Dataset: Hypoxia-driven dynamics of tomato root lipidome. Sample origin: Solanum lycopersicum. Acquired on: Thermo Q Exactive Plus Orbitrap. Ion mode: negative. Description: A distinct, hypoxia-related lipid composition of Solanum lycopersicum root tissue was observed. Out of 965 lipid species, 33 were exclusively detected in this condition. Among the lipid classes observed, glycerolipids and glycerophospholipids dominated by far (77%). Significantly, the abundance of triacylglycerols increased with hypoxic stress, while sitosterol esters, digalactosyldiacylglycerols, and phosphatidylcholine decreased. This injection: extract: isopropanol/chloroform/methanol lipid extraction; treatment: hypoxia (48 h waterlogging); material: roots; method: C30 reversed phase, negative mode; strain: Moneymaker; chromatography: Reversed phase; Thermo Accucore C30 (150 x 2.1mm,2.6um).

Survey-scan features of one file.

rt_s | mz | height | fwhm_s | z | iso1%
1163 | 774.601 | 5.2e4 | 8 | - | -
1165 | 134.921 | 1.7e5 | 97 | - | -
1165 | 868.608 | 1.1e5 | 10 | 1 | 48
1165 | 115.879 | 9.3e4 | 37 | - | -
1165 | 872.638 | 6.9e4 | 11 | 1 | 55
1165 | 159.982 | 5.4e4 | 161 | - | -
1166 | 114.933 | 4.6e5 | 13 | - | -
1166 | 874.663 | 2.0e5 | 18 | 1 | 59
1166 | 157.900 | 1.2e5 | 167 | - | -
1166 | 158.909 | 8.5e4 | 47 | - | -
1168 | 117.918 | 4.1e5 | 11 | - | -
1168 | 218.877 | 1.8e5 | 304 | - | -
1168 | 101.940 | 1.1e5 | 261 | - | -
1168 | 161.893 | 1.0e5 | 167 | - | -
1168 | 158.892 | 8.2e4 | 26 | - | -
1168 | 116.886 | 6.6e4 | 39 | - | -
1168 | 552.202 | 6.5e4 | 37 | - | -
1170 | 115.923 | 9.9e4 | 45 | - | -
1170 | 629.127 | 7.4e4 | 14 | - | -
1173 | 884.639 | 3.0e5 | 11 | 1 | 60
1173 | 115.959 | 7.5e4 | 21 | - | -
1173 | 810.578 | 6.2e4 | 6 | - | -
1174 | 652.587 | 1.5e5 | 10 | 1 | 59
1174 | 798.520 | 1.3e5 | 8 | 1 | 29
1174 | 688.566 | 7.8e4 | 10 | 1 | 48
1179 | 127.039 | 9.5e4 | 26 | - | -
1179 | 115.915 | 8.5e4 | 11 | - | -
1179 | 200.884 | 5.3e4 | 43 | - | -
1181 | 115.916 | 8.4e4 | 11 | - | -
1183 | 196.854 | 5.2e4 | 66 | - | -
1186 | 113.023 | 2.9e5 | 27 | - | -
1186 | 112.980 | 2.2e5 | 35 | - | -
1186 | 158.968 | 1.0e5 | 48 | - | -
1187 | 577.499 | 7.3e4 | 18 | - | -
1189 | 133.922 | 5.0e5 | 8 | - | -
1189 | 872.639 | 2.4e5 | 13 | 1 | 75
1191 | 851.604 | 1.2e5 | 10 | 1 | 54
1191 | 856.652 | 1.1e5 | 11 | 1 | 63
1191 | 112.998 | 7.8e4 | 53 | - | -
1192 | 112.988 | 2.4e5 | 488 | - | -
1192 | 162.892 | 2.3e5 | 236 | 1 | 12
1194 | 114.933 | 4.4e5 | 19 | - | -
1194 | 158.981 | 1.1e5 | 55 | - | -
1194 | 158.892 | 7.3e4 | 11 | - | -
1194 | 144.928 | 5.4e4 | 34 | - | -
1195 | 826.597 | 1.7e5 | 10 | 1 | 34
1197 | 111.007 | 7.3e4 | 164 | - | -
1197 | 858.666 | 5.9e4 | 8 | - | -
1199 | 100.925 | 3.9e5 | 32 | - | -
1199 | 112.998 | 7.4e4 | 10 | - | -
1200 | 784.586 | 3.4e5 | 10 | 1 | 45
1200 | 158.892 | 7.4e4 | 10 | - | -
1203 | 998.722 | 3.5e5 | 11 | 1 | 73
1203 | 115.915 | 9.1e4 | 14 | - | -
1203 | 888.678 | 6.0e4 | 14 | 1 | 49
1205 | 112.990 | 9.3e4 | 122 | - | -
1205 | 723.578 | 7.7e4 | 8 | 1 | 42
1205 | 769.583 | 5.1e4 | 6 | - | -
1208 | 115.880 | 7.4e4 | 21 | - | -
1208 | 112.998 | 7.2e4 | 16 | - | -
1208 | 645.181 | 5.0e4 | 11 | - | -
1210 | 972.706 | 6.7e4 | 11 | 1 | 68
1212 | 112.946 | 1.7e5 | 10 | - | -
1212 | 164.894 | 1.0e5 | 140 | - | -
1212 | 158.892 | 8.6e4 | 6 | - | -
1213 | 100.925 | 4.2e5 | 43 | - | -
1213 | 219.878 | 3.2e5 | 291 | - | -
1213 | 221.878 | 2.1e5 | 275 | - | -
1213 | 145.926 | 1.3e5 | 232 | - | -
1213 | 322.798 | 8.7e4 | 18 | - | -
1213 | 251.885 | 8.2e4 | 40 | - | -
1215 | 117.918 | 4.3e5 | 40 | - | -
1215 | 220.877 | 3.3e5 | 280 | - | -
1215 | 113.023 | 2.8e5 | 13 | - | -
1215 | 118.935 | 1.6e5 | 267 | - | -
1215 | 332.827 | 1.6e5 | 34 | - | -
1215 | 160.990 | 1.0e5 | 130 | - | -
1215 | 100.945 | 7.8e4 | 23 | - | -
1215 | 116.931 | 7.3e4 | 74 | - | -
1215 | 116.968 | 6.3e4 | 32 | - | -
1215 | 144.979 | 5.4e4 | 23 | - | -
1215 | 206.850 | 5.4e4 | 80 | - | -
1215 | 173.868 | 5.2e4 | 14 | - | -
1216 | 112.980 | 2.2e5 | 42 | - | -
1216 | 224.880 | 1.9e5 | 277 | - | -
1216 | 228.905 | 1.5e5 | 109 | - | -
1216 | 860.639 | 1.5e5 | 10 | 1 | 54
1216 | 188.887 | 1.3e5 | 92 | - | -
1216 | 333.856 | 1.2e5 | 53 | - | -
1216 | 118.931 | 1.0e5 | 236 | - | -
1216 | 115.915 | 9.6e4 | 53 | - | -
1216 | 186.887 | 8.8e4 | 117 | - | -
1216 | 856.651 | 8.1e4 | 8 | 1 | 53
1216 | 204.882 | 6.4e4 | 105 | - | -
1216 | 324.795 | 6.2e4 | 11 | - | -
1218 | 222.878 | 4.9e5 | 302 | - | -
1218 | 115.959 | 1.0e5 | 14 | - | -
1218 | 127.039 | 1.0e5 | 47 | - | -
1218 | 158.892 | 9.9e4 | 6 | - | -
1218 | 115.940 | 8.2e4 | 68 | - | -
1218 | 290.866 | 7.3e4 | 43 | - | -
1218 | 210.848 | 6.4e4 | 51 | - | -
1218 | 234.929 | 6.2e4 | 18 | - | -
1220 | 156.894 | 1.8e5 | 166 | - | -
1220 | 332.855 | 8.3e4 | 43 | - | -
1220 | 194.883 | 6.1e4 | 24 | - | -
1221 | 712.610 | 2.9e5 | 11 | 1 | 43
1221 | 826.587 | 1.9e5 | 10 | 1 | 56
1223 | 780.597 | 2.1e5 | 10 | 1 | 39
1223 | 180.883 | 5.7e4 | 66 | - | -
1224 | 856.607 | 1.7e5 | 11 | 1 | 40
1224 | 160.892 | 1.7e5 | 196 | - | -
1224 | 158.968 | 1.2e5 | 63 | - | -
1224 | 144.916 | 5.8e4 | 18 | - | -
1224 | 193.931 | 5.1e4 | 87 | - | -
1226 | 160.917 | 3.1e5 | 63 | - | -
1226 | 102.931 | 1.4e5 | 92 | - | -
1226 | 184.889 | 1.3e5 | 269 | 1 | 16
1226 | 115.879 | 9.8e4 | 26 | - | -
1226 | 158.909 | 9.4e4 | 47 | - | -
1226 | 341.240 | 8.4e4 | 24 | - | -
1228 | 117.918 | 4.8e5 | 18 | - | -
1228 | 138.018 | 3.2e5 | 385 | - | -
1228 | 134.921 | 1.7e5 | 32 | - | -
1229 | 437.206 | 2.2e5 | 106 | - | -
1229 | 543.478 | 1.5e5 | 13 | 1 | 38
1229 | 115.924 | 1.1e5 | 66 | - | -
1229 | 782.525 | 9.3e4 | 10 | 1 | 49
1229 | 116.924 | 8.3e4 | 89 | - | -
1229 | 483.196 | 7.7e4 | 13 | 1 | 37
1229 | 111.007 | 7.3e4 | 52 | - | -
1229 | 672.570 | 6.4e4 | 8 | - | -
1229 | 116.886 | 6.3e4 | 40 | - | -
1229 | 891.687 | 6.0e4 | 16 | - | -
1229 | 119.933 | 6.0e4 | 24 | - | -
1229 | 699.590 | 5.7e4 | 6 | - | -
1229 | 826.633 | 5.4e4 | 10 | 1 | 68
1229 | 144.866 | 5.2e4 | 40 | - | -
1231 | 636.594 | 6.4e4 | 10 | - | -
1232 | 383.259 | 4.0e5 | 37 | - | -
1232 | 176.912 | 1.0e5 | 31 | - | -
1232 | 127.039 | 8.9e4 | 27 | - | -
1234 | 868.607 | 4.9e5 | 13 | 1 | 53
1234 | 158.892 | 7.7e4 | 24 | - | -
1236 | 407.169 | 1.1e5 | 61 | - | -
1236 | 159.040 | 9.3e4 | 56 | - | -
1236 | 115.960 | 9.0e4 | 34 | - | -
1236 | 158.911 | 8.3e4 | 13 | - | -
1236 | 842.674 | 7.5e4 | 16 | - | -
1236 | 116.968 | 6.0e4 | 35 | - | -
1237 | 783.600 | 1.6e5 | 10 | 1 | 59
1237 | 700.610 | 1.3e5 | 10 | 1 | 49
1237 | 814.587 | 1.2e5 | 10 | 1 | 72
1237 | 768.597 | 1.2e5 | 10 | 1 | 45
1237 | 956.665 | 1.2e5 | 18 | 1 | 45
1239 | 737.594 | 3.0e5 | 8 | 1 | 44
1239 | 239.060 | 1.3e5 | 8 | - | -
1239 | 158.969 | 1.2e5 | 19 | - | -
1239 | 158.968 | 1.2e5 | 15 | - | -
1239 | 313.079 | 8.9e4 | 13 | - | -
1239 | 878.650 | 5.9e4 | 18 | - | -
1239 | 223.028 | 5.6e4 | 11 | - | -
1240 | 879.635 | 1.5e5 | 10 | 1 | 89
1240 | 165.040 | 1.2e5 | 11 | - | -
1242 | 763.610 | 7.8e4 | 11 | 1 | 53
1242 | 112.998 | 7.6e4 | 11 | - | -
1244 | 898.655 | 1.2e5 | 11 | 1 | 56
1244 | 158.981 | 1.2e5 | 10 | - | -
1245 | 870.622 | 2.6e5 | 10 | 1 | 66
1245 | 112.980 | 2.0e5 | 42 | - | -
1245 | 853.620 | 8.0e4 | 10 | 1 | 55
1247 | 712.610 | 2.7e5 | 10 | 1 | 38
1247 | 113.023 | 2.7e5 | 11 | - | -
1247 | 780.597 | 2.6e5 | 10 | 1 | 41
1247 | 826.588 | 2.3e5 | 10 | 1 | 64
1249 | 112.946 | 1.9e5 | 18 | - | -
1250 | 216.879 | 2.8e5 | 304 | - | -
1250 | 158.892 | 8.8e4 | 18 | - | -
1252 | 112.980 | 2.2e5 | 10 | - | -
1252 | 772.587 | 1.3e5 | 10 | 1 | 55
1255 | 112.945 | 2.1e5 | 56 | - | -
1255 | 810.601 | 1.2e5 | 10 | 1 | 49
1257 | 146.922 | 2.5e5 | 246 | - | -
1258 | 597.189 | 3.1e5 | 77 | 1 | 44
1258 | 551.199 | 2.9e5 | 55 | 1 | 25
1258 | 248.960 | 1.4e5 | 26 | - | -
1258 | 763.609 | 1.0e5 | 8 | - | -
1258 | 112.998 | 9.0e4 | 13 | - | -
1258 | 332.827 | 7.4e4 | 40 | - | -
1258 | 299.919 | 5.8e4 | 58 | - | -
1260 | 127.039 | 8.8e4 | 11 | - | -
1261 | 840.612 | 6.2e4 | 10 | - | -
1261 | 789.626 | 5.7e4 | 6 | - | -
1263 | 130.928 | 2.1e5 | 13 | - | -
1265 | 527.447 | 2.1e5 | 8 | 1 | 41
1265 | 112.946 | 1.8e5 | 8 | - | -
1265 | 438.209 | 6.1e4 | 74 | - | -
1265 | 144.916 | 5.3e4 | 18 | - | -
1266 | 872.683 | 3.6e5 | 10 | 1 | 58
1266 | 112.980 | 2.3e5 | 29 | - | -
1266 | 974.722 | 1.2e5 | 11 | 1 | 66
1266 | 583.136 | 1.1e5 | 42 | 1 | 52
1266 | 206.883 | 9.6e4 | 153 | - | -
1266 | 115.915 | 9.1e4 | 10 | - | -
1266 | 867.636 | 8.4e4 | 11 | 1 | 85
1266 | 189.888 | 8.4e4 | 224 | - | -
1266 | 260.916 | 8.2e4 | 47 | - | -
1268 | 117.918 | 4.0e5 | 35 | - | -
1268 | 113.024 | 2.4e5 | 10 | - | -
1268 | 128.927 | 1.1e5 | 29 | - | -
1268 | 115.940 | 7.4e4 | 32 | - | -
1268 | 986.661 | 7.1e4 | 8 | 1 | 48
1269 | 200.858 | 3.0e5 | 26 | - | -
1269 | 334.855 | 1.0e5 | 23 | - | -
1269 | 158.892 | 1.0e5 | 27 | - | -
1269 | 798.602 | 8.0e4 | 8 | 1 | 46
1269 | 115.923 | 7.9e4 | 26 | - | -
1269 | 330.857 | 7.8e4 | 26 | - | -
1269 | 256.906 | 7.2e4 | 23 | - | -
1271 | 114.933 | 4.8e5 | 16 | - | -
1271 | 259.901 | 1.2e5 | 26 | - | -
1271 | 333.856 | 1.0e5 | 24 | - | -
1271 | 115.959 | 9.3e4 | 34 | - | -
1271 | 118.931 | 9.1e4 | 31 | - | -
1271 | 115.924 | 8.9e4 | 31 | - | -
1271 | 201.858 | 8.0e4 | 26 | - | -
1271 | 135.894 | 7.0e4 | 27 | - | -
1271 | 705.577 | 5.6e4 | 6 | - | -
1271 | 751.567 | 5.3e4 | 8 | - | -
1273 | 902.694 | 4.9e5 | 13 | 1 | 50
1273 | 136.890 | 1.8e5 | 29 | - | -
1273 | 134.921 | 1.4e5 | 21 | - | -
1273 | 637.589 | 1.4e5 | 10 | 1 | 37
1273 | 158.981 | 9.8e4 | 29 | - | -
1273 | 116.924 | 6.1e4 | 10 | - | -
1274 | 117.918 | 4.0e5 | 11 | - | -
1274 | 696.615 | 2.9e5 | 10 | 1 | 41
1274 | 764.602 | 1.5e5 | 11 | 1 | 56
1274 | 158.968 | 1.0e5 | 66 | - | -
1274 | 112.998 | 8.8e4 | 61 | - | -
1274 | 111.007 | 6.5e4 | 43 | - | -
1274 | 233.930 | 6.4e4 | 53 | - | -
1276 | 158.911 | 6.8e4 | 10 | - | -
1278 | 157.900 | 9.7e4 | 66 | - | -
1278 | 159.038 | 8.4e4 | 21 | - | -
1278 | 824.618 | 7.6e4 | 10 | 1 | 54
1278 | 116.923 | 6.4e4 | 14 | - | -
1279 | 335.856 | 7.0e4 | 11 | - | -
1281 | 112.945 | 2.0e5 | 19 | - | -
1282 | 714.625 | 6.8e4 | 11 | - | -
1286 | 974.722 | 2.9e5 | 11 | 1 | 62
1286 | 984.645 | 1.4e5 | 8 | 1 | 82
1286 | 158.981 | 1.1e5 | 42 | - | -
1286 | 127.039 | 9.2e4 | 24 | - | -
1286 | 483.211 | 5.8e4 | 63 | - | -
1287 | 112.980 | 2.1e5 | 40 | - | -
1287 | 938.655 | 1.1e5 | 8 | 1 | 57
1287 | 824.662 | 6.1e4 | 11 | - | -
1289 | 752.602 | 1.8e5 | 10 | 1 | 51
1290 | 684.615 | 4.1e5 | 10 | 1 | 53
1290 | 146.922 | 2.5e5 | 35 | - | -
1292 | 947.531 | 7.3e4 | 11 | 1 | 71
1295 | 145.049 | 3.6e5 | 8 | - | -
1297 | 896.639 | 8.8e4 | 10 | 1 | 48
1300 | 810.592 | 3.1e5 | 10 | 1 | 68
1300 | 332.827 | 9.8e4 | 14 | - | -
1302 | 159.893 | 1.7e5 | 203 | - | -
1302 | 187.888 | 1.3e5 | 31 | - | -
1302 | 210.916 | 1.2e5 | 16 | - | -
1302 | 248.960 | 1.2e5 | 14 | - | -
1302 | 209.849 | 5.8e4 | 32 | - | -
1302 | 198.941 | 5.6e4 | 34 | - | -
1303 | 118.923 | 5.0e5 | 27 | - | -
1303 | 113.023 | 2.7e5 | 27 | - | -
1303 | 112.980 | 2.1e5 | 47 | - | -
1303 | 336.856 | 1.4e5 | 19 | - | -
1303 | 259.901 | 1.2e5 | 14 | - | -
1303 | 900.669 | 1.1e5 | 8 | 1 | 74
1303 | 115.960 | 8.5e4 | 18 | - | -
1303 | 335.856 | 7.1e4 | 14 | - | -
1303 | 256.906 | 6.8e4 | 21 | - | -
1303 | 340.859 | 6.5e4 | 19 | - | -
1303 | 116.968 | 5.2e4 | 18 | - | -
1305 | 142.928 | 4.3e5 | 27 | - | -
1305 | 101.932 | 4.2e5 | 35 | - | -
1305 | 200.858 | 3.2e5 | 18 | - | -
1305 | 190.888 | 1.9e5 | 32 | - | -
1305 | 303.899 | 1.3e5 | 14 | - | -
1305 | 334.855 | 1.0e5 | 18 | - | -
1305 | 192.890 | 9.6e4 | 24 | - | -
1305 | 115.915 | 8.3e4 | 11 | - | -
1305 | 116.924 | 7.0e4 | 13 | - | -
1305 | 338.858 | 6.3e4 | 19 | - | -
1305 | 332.855 | 6.3e4 | 19 | - | -
1305 | 882.623 | 6.1e4 | 11 | 1 | 38
1305 | 284.867 | 5.3e4 | 26 | - | -
1305 | 410.843 | 5.2e4 | 18 | - | -
1305 | 196.878 | 5.1e4 | 23 | - | -
1306 | 114.933 | 4.4e5 | 22 | - | -
1306 | 117.918 | 4.2e5 | 45 | - | -
1306 | 112.944 | 1.9e5 | 11 | - | -
1306 | 341.857 | 1.6e5 | 21 | - | -
1306 | 902.695 | 1.3e5 | 16 | 1 | 65
1306 | 199.850 | 1.1e5 | 16 | - | -
1306 | 160.934 | 9.1e4 | 22 | - | -
1306 | 158.892 | 9.1e4 | 13 | - | -
1306 | 212.849 | 8.2e4 | 29 | - | -
1306 | 330.857 | 8.2e4 | 21 | - | -
1306 | 201.858 | 7.5e4 | 21 | - | -
1306 | 116.931 | 6.3e4 | 26 | - | -
1306 | 322.798 | 6.1e4 | 13 | - | -
1306 | 180.883 | 5.7e4 | 29 | - | -
1306 | 251.885 | 5.5e4 | 14 | - | -
1306 | 196.854 | 5.4e4 | 19 | - | -
1308 | 333.856 | 8.3e4 | 19 | - | -
1308 | 210.848 | 5.8e4 | 35 | - | -
1308 | 886.700 | 5.1e4 | 8 | - | -
1310 | 912.670 | 3.2e5 | 10 | 1 | 55
1310 | 884.639 | 1.6e5 | 10 | 1 | 47
1310 | 158.981 | 9.2e4 | 61 | - | -
1311 | 112.946 | 1.8e5 | 29 | - | -
1311 | 115.879 | 7.3e4 | 24 | - | -
1311 | 158.910 | 7.1e4 | 30 | - | -
1316 | 716.597 | 1.4e5 | 11 | 1 | 61
1316 | 165.040 | 9.8e4 | 10 | - | -
1316 | 148.938 | 8.2e4 | 336 | - | -
1318 | 680.618 | 2.9e5 | 8 | 1 | 51
1318 | 239.059 | 1.7e5 | 10 | - | -
1318 | 826.551 | 9.6e4 | 10 | 1 | 49
1318 | 313.079 | 8.5e4 | 8 | - | -
1318 | 743.616 | 8.4e4 | 11 | 1 | 48
1318 | 223.028 | 6.7e4 | 10 | - | -
1319 | 838.608 | 5.6e4 | 13 | 1 | 69
1322 | 384.263 | 1.2e5 | 79 | 1 | 15
1322 | 127.039 | 9.9e4 | 36 | - | -
1322 | 988.738 | 6.8e4 | 8 | 1 | 41
1324 | 900.670 | 4.9e5 | 10 | 1 | 60
1324 | 113.023 | 2.5e5 | 8 | - | -
1326 | 146.922 | 2.3e5 | 45 | - | -
1326 | 854.628 | 1.1e5 | 9 | - | -
1329 | 881.652 | 4.0e5 | 11 | 1 | 67
1329 | 884.684 | 1.8e5 | 10 | 1 | 47
1330 | 843.636 | 7.7e4 | 10 | 1 | 73
1331 | 145.049 | 4.2e5 | 52 | - | -
1331 | 112.998 | 9.4e4 | 13 | - | -
1331 | 127.039 | 9.0e4 | 6 | - | -
1334 | 138.018 | 3.0e5 | 92 | - | -
1334 | 855.635 | 1.8e5 | 11 | 1 | 55
1337 | 812.617 | 4.9e5 | 10 | 1 | 46
1337 | 415.224 | 2.0e5 | 341 | - | -
1337 | 698.631 | 1.4e5 | 11 | 1 | 47
1337 | 158.911 | 5.4e4 | 6 | - | -
1337 | 766.619 | 5.1e4 | 8 | 1 | 56
1339 | 112.980 | 2.0e5 | 29 | - | -
1339 | 176.912 | 1.6e5 | 6 | - | -
1339 | 259.901 | 8.6e4 | 21 | - | -
1339 | 115.915 | 8.1e4 | 8 | - | -
1339 | 303.898 | 7.5e4 | 16 | - | -
1339 | 159.039 | 7.2e4 | 11 | - | -
1340 | 114.933 | 4.0e5 | 50 | - | -
1340 | 258.901 | 3.8e5 | 21 | - | -
1340 | 200.858 | 2.2e5 | 19 | - | -
1340 | 437.206 | 2.2e5 | 56 | 1 | 30
1340 | 158.968 | 9.2e4 | 24 | - | -
1340 | 199.850 | 8.9e4 | 18 | - | -
1340 | 160.934 | 7.0e4 | 21 | - | -
1340 | 158.892 | 6.9e4 | 19 | - | -
1340 | 335.856 | 5.9e4 | 19 | - | -
1340 | 209.849 | 5.8e4 | 21 | - | -
1342 | 551.199 | 2.5e5 | 21 | 1 | 33
1342 | 112.946 | 2.1e5 | 30 | - | -
1342 | 112.987 | 2.1e5 | 119 | - | -
1342 | 976.738 | 1.8e5 | 10 | 1 | 77
1342 | 336.856 | 1.2e5 | 19 | - | -
1342 | 127.039 | 1.1e5 | 26 | - | -
1342 | 334.855 | 9.3e4 | 16 | - | -
1342 | 158.982 | 8.0e4 | 11 | - | -
1342 | 583.136 | 7.8e4 | 18 | - | -
1342 | 332.827 | 7.8e4 | 14 | - | -
1342 | 112.998 | 7.6e4 | 10 | - | -
1342 | 330.857 | 7.3e4 | 18 | - | -
1342 | 115.923 | 6.7e4 | 8 | - | -
1342 | 112.991 | 6.0e4 | 77 | - | -
1342 | 116.931 | 5.2e4 | 24 | - | -
1342 | 584.139 | 5.2e4 | 13 | - | -
1344 | 597.189 | 3.4e5 | 25 | 1 | 41
1344 | 710.631 | 1.3e5 | 8 | - | -
1344 | 184.889 | 1.3e5 | 19 | 1 | 19
1344 | 333.856 | 8.7e4 | 19 | - | -
1344 | 115.879 | 7.3e4 | 23 | - | -
1344 | 212.849 | 6.8e4 | 19 | - | -
1345 | 571.510 | 4.4e5 | 11 | 1 | 39
1345 | 643.179 | 2.9e5 | 25 | 1 | 50
1345 | 112.980 | 2.2e5 | 31 | - | -
1345 | 778.618 | 8.1e4 | 8 | - | -
1345 | 115.915 | 7.2e4 | 37 | - | -
1345 | 483.196 | 6.7e4 | 23 | - | -
1345 | 203.883 | 6.6e4 | 19 | - | -
1345 | 210.848 | 5.8e4 | 26 | - | -
1347 | 950.721 | 9.2e4 | 8 | 1 | 52
